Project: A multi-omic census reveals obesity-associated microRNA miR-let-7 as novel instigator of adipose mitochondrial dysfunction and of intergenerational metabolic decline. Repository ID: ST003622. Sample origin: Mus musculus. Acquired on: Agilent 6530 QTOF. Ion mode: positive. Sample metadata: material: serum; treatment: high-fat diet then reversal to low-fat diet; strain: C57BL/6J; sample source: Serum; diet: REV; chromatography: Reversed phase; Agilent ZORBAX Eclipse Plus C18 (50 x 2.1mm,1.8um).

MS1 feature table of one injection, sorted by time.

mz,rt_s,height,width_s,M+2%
144.101,141,1.3e3,4,-
274.126,141,2.5e3,3,-
441.298,141,7.0e2,13,-
419.316,142,8.5e2,8,-
233.060,142,2.4e3,3,-
188.052,142,2.2e3,4,-
175.017,142,1.4e3,4,-
252.143,142,8.2e2,3,-
241.027,142,8.0e2,2,-
245.002,142,7.9e2,2,-
149.018,143,3.5e3,3,-
188.049,143,2.1e3,5,-
127.038,143,1.6e3,4,-
154.999,143,1.1e3,2,-
241.022,143,8.1e2,2,-
136.050,143,3.1e3,27,-
216.045,143,2.3e3,3,-
203.057,143,1.3e3,3,-
199.998,143,1.3e3,4,-
224.997,143,1.1e3,3,-
144.035,143,8.7e2,4,-
182.086,143,7.1e2,8,-
152.022,144,9.2e2,3,-
224.127,144,1.3e3,10,-
152.028,144,1.2e3,6,-
204.120,144,7.4e2,3,-
132.001,144,6.7e2,6,-
349.110,145,8.8e2,3,-
160.078,145,2.2e3,3,-
139.962,145,1.3e3,5,-
207.988,146,8.7e2,3,-
194.117,146,1.2e3,9,-
146.072,146,8.4e2,5,-
180.989,146,7.7e2,11,-
156.044,147,2.1e3,9,-
230.100,147,1.1e3,3,-
207.983,147,9.4e2,2,-
133.926,147,7.0e2,10,-
90.008,147,6.8e2,14,-
68.993,147,8.6e2,4,-
